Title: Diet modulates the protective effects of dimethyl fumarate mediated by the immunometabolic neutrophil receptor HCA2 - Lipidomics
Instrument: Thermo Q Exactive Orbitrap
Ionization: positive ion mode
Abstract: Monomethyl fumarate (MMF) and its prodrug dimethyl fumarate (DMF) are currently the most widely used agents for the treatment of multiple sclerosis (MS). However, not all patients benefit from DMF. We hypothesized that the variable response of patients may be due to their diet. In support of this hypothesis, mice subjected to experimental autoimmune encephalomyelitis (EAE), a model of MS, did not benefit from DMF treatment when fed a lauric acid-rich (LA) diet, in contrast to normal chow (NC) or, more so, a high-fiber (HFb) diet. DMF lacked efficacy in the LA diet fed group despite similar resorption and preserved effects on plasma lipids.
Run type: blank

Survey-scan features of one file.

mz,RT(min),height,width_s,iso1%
571.915,4.08,8.0e3,35,-
1068.347,4.10,2.3e4,67,-
540.446,4.10,2.2e4,60,-
1145.363,4.10,1.1e4,51,-
811.103,4.10,8.3e3,15,-
590.424,4.10,8.0e3,13,-
584.471,4.12,1.9e4,41,-
480.856,4.12,1.0e4,78,-
1361.372,4.15,1.4e4,35,88
1509.409,4.15,1.0e4,20,-
1822.942,4.15,9.4e3,13,-
700.626,4.15,8.9e3,59,-
349.270,4.17,2.6e4,35,-
326.312,4.17,2.5e4,33,-
920.310,4.19,2.3e4,104,82
496.419,4.19,2.1e4,48,-
311.254,4.19,1.7e4,54,-
574.430,4.19,1.5e4,119,-
579.925,4.19,1.3e4,55,-
331.259,4.19,1.0e4,20,-
310.309,4.19,9.3e3,66,-
744.581,4.19,9.3e3,37,-
897.664,4.19,9.1e3,8,-
846.292,4.19,9.0e3,105,-
840.123,4.19,8.8e3,25,-
980.275,4.19,8.4e3,40,-
1294.862,4.19,8.4e3,11,-
908.255,4.19,7.9e3,7,-
329.935,4.19,7.9e3,44,-
417.333,4.19,7.8e3,11,-
493.478,4.19,7.4e3,8,-
512.475,4.22,3.9e4,144,-
1622.965,4.22,3.3e4,108,-
309.278,4.22,2.7e4,25,29
1069.348,4.22,2.3e4,68,93
492.870,4.22,2.0e4,81,-
452.393,4.22,1.8e4,20,-
532.826,4.22,1.7e4,47,-
307.298,4.22,1.7e4,36,-
823.509,4.22,1.3e4,37,-
455.335,4.22,1.2e4,98,-
481.280,4.22,1.2e4,101,-
424.883,4.22,1.2e4,66,-
383.906,4.22,9.5e3,62,-
547.899,4.22,9.2e3,38,-
1399.380,4.22,9.1e3,14,-
396.852,4.22,8.9e3,78,-
391.341,4.22,8.6e3,60,-
299.182,4.22,8.6e3,78,-
494.871,4.22,8.2e3,7,-
622.514,4.22,8.1e3,9,-
395.880,4.22,8.1e3,27,-
548.844,4.22,7.9e3,142,-
315.919,4.24,1.2e4,67,-
574.814,4.24,1.2e4,62,-
994.329,4.26,2.8e4,93,-
478.855,4.26,2.7e4,94,-
378.333,4.26,1.9e4,55,-
868.644,4.26,1.0e4,29,67
519.905,4.26,1.0e4,57,-
463.339,4.26,8.9e3,99,-
332.925,4.26,8.5e3,118,-
913.817,4.26,7.9e3,11,-
348.294,4.28,1.5e4,43,-
560.858,4.28,1.4e4,80,-
635.988,4.28,1.3e4,60,-
506.827,4.28,1.2e4,65,-
681.491,4.28,9.3e3,16,-
478.176,4.28,8.8e3,15,-
363.324,4.28,7.8e3,72,-
898.167,4.28,7.6e3,19,-
497.456,4.31,5.2e4,158,-
593.942,4.31,1.8e4,82,-
560.894,4.31,1.4e4,74,-
926.266,4.31,8.9e3,11,-
642.803,4.31,8.6e3,109,-
628.979,4.31,8.4e3,36,-
466.840,4.31,7.7e3,23,-
513.478,4.31,7.6e3,28,-
275.117,4.33,1.5e4,75,-
449.852,4.33,8.6e3,126,-
650.004,4.35,3.0e4,94,-
571.429,4.35,1.2e4,78,-
561.265,4.37,1.6e4,140,-
876.660,4.37,9.1e3,47,-
602.942,4.37,8.6e3,73,-
644.535,4.37,7.8e3,15,-
630.973,4.39,3.8e4,103,-
616.957,4.39,1.7e4,70,43
630.493,4.39,1.7e4,124,-
410.370,4.39,1.6e4,93,-
608.958,4.39,1.4e4,68,-
410.867,4.39,1.4e4,70,-
256.262,4.39,1.3e4,64,-
656.818,4.39,1.2e4,38,-
631.495,4.39,1.1e4,94,-
740.550,4.39,9.3e3,48,-
685.399,4.39,9.2e3,89,-
659.480,4.39,8.4e3,28,-
598.878,4.39,8.3e3,91,-
356.069,4.39,8.3e3,12,-
858.758,4.39,7.8e3,12,-
533.325,4.41,3.8e4,115,33
570.915,4.41,2.5e4,53,-
529.887,4.41,1.4e4,60,-
540.259,4.41,1.3e4,43,-
385.043,4.41,1.3e4,11,-
637.467,4.41,1.2e4,47,-
633.149,4.41,1.2e4,8,-
373.097,4.41,9.8e3,13,-
2390.621,4.41,9.5e3,8,-
612.944,4.41,9.0e3,46,-
687.201,4.41,8.7e3,15,-
1422.978,4.44,3.4e4,91,-
1121.996,4.44,3.3e4,102,31
1322.986,4.44,2.7e4,79,-
574.910,4.44,1.2e4,82,-
665.514,4.44,1.1e4,50,-
446.120,4.44,7.8e3,8,-
597.928,4.44,7.7e3,30,-
433.365,4.46,3.9e4,104,-
498.288,4.46,3.1e4,111,34
284.294,4.46,2.9e4,79,-
535.459,4.46,2.3e4,131,-
600.813,4.46,1.4e4,52,-
614.829,4.46,1.3e4,78,-
588.830,4.46,1.1e4,76,-
589.927,4.46,1.0e4,51,-
549.448,4.46,8.7e3,104,-
483.307,4.46,7.9e3,44,-
833.240,4.46,7.6e3,7,-
584.561,4.46,7.5e3,77,-
1222.992,4.48,1.6e4,111,-
593.441,4.48,9.9e3,35,-
1472.405,4.48,8.8e3,15,100
476.305,4.48,8.3e3,91,-
538.280,4.50,1.8e4,118,-
651.006,4.50,1.4e4,70,-
643.531,4.50,1.3e4,98,-
561.485,4.50,1.2e4,157,-
628.846,4.50,8.8e3,69,-
503.407,4.50,8.6e3,36,-
416.351,4.50,8.4e3,75,-
480.277,4.53,3.2e4,116,-
498.459,4.53,2.0e4,105,-
362.311,4.53,1.2e4,39,-
546.879,4.53,1.2e4,90,-
696.524,4.53,1.1e4,59,-
423.346,4.53,8.8e3,70,-
465.428,4.53,8.1e3,17,-
1722.958,4.55,2.2e4,95,-
464.839,4.55,1.7e4,105,-
531.438,4.55,1.6e4,123,-
506.425,4.55,1.3e4,145,-
401.993,4.55,9.5e3,52,-
411.383,4.55,8.8e3,50,-
505.890,4.55,7.7e3,69,-
548.472,4.57,2.3e4,119,-
527.402,4.57,8.9e3,40,-
528.498,4.60,3.1e4,147,42
363.286,4.60,2.4e4,35,25
597.876,4.60,2.2e4,84,-
684.395,4.60,2.2e4,100,-
323.294,4.60,2.1e4,27,-
602.462,4.60,2.1e4,97,-
514.482,4.60,1.6e4,123,-
250.177,4.60,1.3e4,79,-
483.440,4.60,1.2e4,120,-
549.428,4.60,1.2e4,153,-
949.716,4.60,1.2e4,80,-
908.862,4.60,9.7e3,74,-
681.492,4.60,9.6e3,28,-
649.428,4.60,8.0e3,12,-
955.707,4.60,8.0e3,18,-
621.974,4.60,7.8e3,38,-
1435.892,4.60,7.7e3,10,-
477.391,4.60,7.4e3,10,-
361.307,4.62,5.1e4,42,-
409.367,4.62,4.7e4,118,-
462.266,4.62,4.5e4,113,-
505.422,4.62,4.1e4,138,-
1821.947,4.62,2.2e4,97,-
340.328,4.62,2.0e4,36,-
298.310,4.62,1.9e4,9,-
445.328,4.62,1.8e4,91,-
631.975,4.62,1.6e4,118,-
565.910,4.62,1.6e4,59,-
1022.002,4.62,1.6e4,95,-
422.302,4.62,1.4e4,79,-
589.947,4.62,1.3e4,49,-
924.268,4.62,1.3e4,50,-
542.514,4.62,1.2e4,107,-
832.239,4.62,1.1e4,105,-
409.271,4.62,1.1e4,80,-
325.271,4.62,1.1e4,67,-
524.452,4.62,8.9e3,63,-
817.645,4.62,8.4e3,78,-
998.329,4.62,8.1e3,23,-
569.402,4.62,7.7e3,38,-
568.477,4.62,7.6e3,26,-
